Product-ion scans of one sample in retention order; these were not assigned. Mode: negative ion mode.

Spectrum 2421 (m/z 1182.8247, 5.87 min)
155.0813:86 197.1276:100 198.7673:90 371.3324:74 829.3214:79 958.6714:86

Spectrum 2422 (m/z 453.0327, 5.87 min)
116.1433:7 121.8813:6 143.0105:18 197.1538:7 213.0142:58 222.7905:8 239.0105:11 412.9828:9 453.0349:100

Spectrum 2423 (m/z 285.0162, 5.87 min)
60.9861:11 60.9891:9 119.9497:6 178.9937:9 216.9888:18 223.2053:7 244.9838:28 257.0210:100 264.9868:42

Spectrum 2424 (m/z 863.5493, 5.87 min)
94.1243:25 213.0141:100 216.9262:87 282.8807:28 594.1177:32

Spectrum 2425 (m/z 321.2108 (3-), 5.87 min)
72.7260:3 96.9592:15 103.5998:3 132.8023:3 143.4246:3 144.8383:3 146.9606:5 174.9557:14 178.5925:3 178.6967:3 192.3614:3 216.9114:11 254.9861:8 260.9964:4 262.8551:3 264.4982:3 280.9864:4 300.9917:10 321.2104:100 386.9565:3

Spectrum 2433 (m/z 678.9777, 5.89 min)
60.9832:32 60.9862:19 85.9661:14 87.1185:13 166.9919:100 233.1442:16 411.1458:14

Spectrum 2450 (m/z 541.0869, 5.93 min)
65.9228:9 213.0142:79 217.8564:8 257.0036:9 364.1225:9 497.0968:100

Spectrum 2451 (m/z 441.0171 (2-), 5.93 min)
60.9876:9 66.1052:5 70.2548:5 96.7805:4 96.9590:9 116.8255:4 269.3614:5 441.0170:100

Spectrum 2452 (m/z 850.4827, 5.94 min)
60.6928:31 74.1812:21 95.6074:21 136.0478:25 167.3451:24 217.3398:100 357.9211:29 681.3712:26

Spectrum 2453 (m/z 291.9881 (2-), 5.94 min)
60.9886:3 69.0788:2 107.0596:2 228.0253:95 291.9875:100 302.1896:5

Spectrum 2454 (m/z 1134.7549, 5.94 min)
137.2700:85 142.4544:85 144.3212:78 705.6371:100 707.6987:94

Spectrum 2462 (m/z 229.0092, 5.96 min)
229.0091:100

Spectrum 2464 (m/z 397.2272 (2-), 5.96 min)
60.9881:17 63.5466:8 73.5620:7 96.9591:42 97.3092:6 127.4905:7 185.2455:7 356.9788:10 397.2257:100

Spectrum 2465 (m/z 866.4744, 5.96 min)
60.9827:55 60.9858:75 153.0826:44 200.9657:39 227.9674:54 302.2374:100 451.3654:45

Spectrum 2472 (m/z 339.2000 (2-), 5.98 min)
54.3597:1 54.6090:1 65.6212:1 70.9365:1 78.5852:1 93.9888:1 161.9503:1 177.3382:1 183.0118:9 193.3752:1 203.1338:1 216.6476:2 216.6909:2 236.7823:1 278.9874:2 290.9846:2 298.9951:2 318.9784:3 339.2007:100

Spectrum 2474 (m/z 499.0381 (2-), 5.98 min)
60.9586:17 85.4048:10 91.8835:9 135.3898:12 178.8205:10 195.2039:10 213.0139:12 214.9069:100 253.3283:11 350.8384:9 413.9543:10 420.9861:10 430.6562:11 439.9020:11 453.0356:85

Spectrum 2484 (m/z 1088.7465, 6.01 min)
143.1180:25 155.0823:60 186.1248:27 197.1298:65 214.8913:62 214.9177:100 256.2021:45 302.1910:36 368.3027:18 370.0136:18 415.8160:21 443.7926:18 487.0058:19 754.6909:22 1088.7449:29

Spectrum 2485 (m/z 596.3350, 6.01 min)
60.8998:23 63.9041:11 84.9272:13 178.1601:11 187.0231:35 215.1166:30 215.1421:78 220.1466:18 221.1534:28 260.2067:15 311.2952:100 407.1691:32 536.3752:21 596.3325:57

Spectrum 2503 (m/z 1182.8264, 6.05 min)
133.8348:88 177.1968:82 197.1286:92 223.9555:66 355.7749:100 455.7198:86 476.2279:75

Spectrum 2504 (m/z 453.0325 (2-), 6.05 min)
55.9852:7 60.8206:11 60.8236:9 61.7463:8 62.8870:8 66.5916:8 95.2822:7 120.7561:9 141.8227:7 143.0109:31 165.4198:7 194.7119:8 207.1559:8 213.0138:55 215.5817:17 215.6066:41 239.0118:11 245.5959:7 253.8695:9 412.9926:10 453.0339:100

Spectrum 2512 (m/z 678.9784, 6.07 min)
60.9848:55 112.0903:20 166.9912:100 233.8284:24 327.8999:26 579.2151:27

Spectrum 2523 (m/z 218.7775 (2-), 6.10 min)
55.9047:12 60.9122:27 82.3155:13 100.4303:11 152.5166:14 170.9869:49 178.9922:48 190.9895:16 198.9816:61 198.9992:44 215.0701:100

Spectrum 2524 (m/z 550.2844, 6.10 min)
60.9110:21 74.9124:11 96.9590:69 96.9652:13 104.9270:10 154.2013:13 206.8778:12 215.0562:100 218.7809:12 302.2356:25 407.0842:12 465.3047:77 515.8447:12

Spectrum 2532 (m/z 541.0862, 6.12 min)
56.9737:9 56.9958:8 101.8733:8 179.1597:8 213.0140:84 497.0957:100

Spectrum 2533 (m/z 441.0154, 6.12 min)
57.7081:4 60.6934:5 61.1368:5 80.1751:4 96.9592:7 103.7956:5 217.3482:16 371.6301:4 441.0176:100

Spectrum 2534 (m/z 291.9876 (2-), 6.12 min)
53.2356:2 60.6350:4 129.9322:2 218.9520:4 218.9724:2 228.0254:100 291.9876:92

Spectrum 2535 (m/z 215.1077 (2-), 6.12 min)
60.6325:15 69.5979:14 89.2328:17 101.5626:15 108.4999:18 122.8934:64 125.8729:72 126.0861:16 128.9949:34 130.0493:16 152.4324:21 166.9919:87 186.8969:45 194.9868:100 195.0051:33 218.9360:20 218.9570:32

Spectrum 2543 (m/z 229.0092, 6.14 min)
229.0091:100

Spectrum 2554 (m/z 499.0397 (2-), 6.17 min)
55.0783:13 60.9779:15 80.7475:14 96.3212:14 98.3379:16 145.2594:15 213.0134:25 218.9681:43 244.7103:14 291.3272:14 453.0322:100 453.3925:17

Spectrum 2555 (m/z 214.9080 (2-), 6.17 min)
55.0792:13 60.6341:16 71.5645:13 84.7687:14 116.9953:18 122.8934:48 125.8720:42 127.0650:14 128.9950:28 153.1284:20 166.9917:56 175.0001:17 186.8972:57 194.9878:100 195.0056:27 197.1159:16 218.9586:30 229.6807:14

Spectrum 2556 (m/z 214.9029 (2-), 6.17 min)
54.9614:16 87.4444:17 94.8617:18 107.1904:19 112.9843:19 122.8932:83 125.8718:31 128.9946:19 152.5596:15 159.7158:17 166.9916:70 167.1460:15 186.8970:54 194.9867:100 195.0053:28 203.5909:17 218.9379:18 218.9588:39

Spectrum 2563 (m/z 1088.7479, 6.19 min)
143.1182:26 155.0816:36 157.0731:13 197.1293:42 215.1328:100 285.1944:13 326.9435:18 486.8209:13 687.8148:14 824.0913:13 893.6215:15 1088.7449:17

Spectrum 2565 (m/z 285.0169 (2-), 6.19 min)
55.3337:5 60.7010:5 83.6459:5 95.9279:6 107.2217:6 108.0681:5 148.0812:6 216.9889:13 217.1831:20 244.9829:11 256.9901:6 257.0216:100 264.9902:23 268.3209:5 306.3598:6

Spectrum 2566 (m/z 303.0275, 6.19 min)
59.8912:10 60.9871:13 164.2003:12 216.9895:27 217.1735:13 254.9860:22 257.0213:100 282.9810:41

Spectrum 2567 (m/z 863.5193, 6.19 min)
60.9843:83 73.9265:44 145.8490:46 213.0146:100 740.0895:40

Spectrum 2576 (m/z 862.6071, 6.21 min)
60.9837:100 60.9868:49 213.0149:86 280.8171:50 381.6543:48 403.7885:52 490.4920:56 560.0925:55 648.8401:65 666.9977:60 703.5119:78

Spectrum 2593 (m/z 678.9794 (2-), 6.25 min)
51.2294:17 53.3066:22 55.2640:17 57.3628:19 60.8242:34 61.2053:19 73.9648:17 138.6312:20 140.4366:18 166.9918:100 183.6709:23 215.5993:97 222.6684:18 237.7900:18 260.3062:21 349.2565:19 377.7783:18 678.9843:28

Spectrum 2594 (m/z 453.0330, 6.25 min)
141.9605:6 143.0100:24 213.0133:47 239.0103:7 453.0335:100

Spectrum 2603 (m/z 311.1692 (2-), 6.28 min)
59.8205:1 60.6378:2 65.4613:1 66.3123:1 80.7069:1 87.1545:1 92.9168:1 98.9546:2 121.0337:1 172.9870:1 183.0112:9 218.8655:2 240.9884:1 250.9914:1 271.0018:1 290.9843:7 311.1688:100

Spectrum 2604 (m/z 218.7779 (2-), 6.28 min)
54.0472:24 55.5160:22 60.4297:23 60.9871:32 61.6343:23 112.9391:24 132.9899:52 141.0983:21 154.9928:41 167.0563:23 170.9872:80 178.9923:79 198.9822:100 199.0001:85 214.6232:21

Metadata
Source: Mus musculus
MS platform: Thermo Q Exactive HF-X Orbitrap
Preparation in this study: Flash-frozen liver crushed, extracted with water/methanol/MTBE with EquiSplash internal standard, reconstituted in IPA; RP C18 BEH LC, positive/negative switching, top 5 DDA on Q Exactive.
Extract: water/methanol/MTBE liquid-liquid partition
Genotype: p53 K316P mutant
Material: liver
Method: reversed phase C18 lipidomics, positive/negative switching
Strain: C57BL/6J
Dataset: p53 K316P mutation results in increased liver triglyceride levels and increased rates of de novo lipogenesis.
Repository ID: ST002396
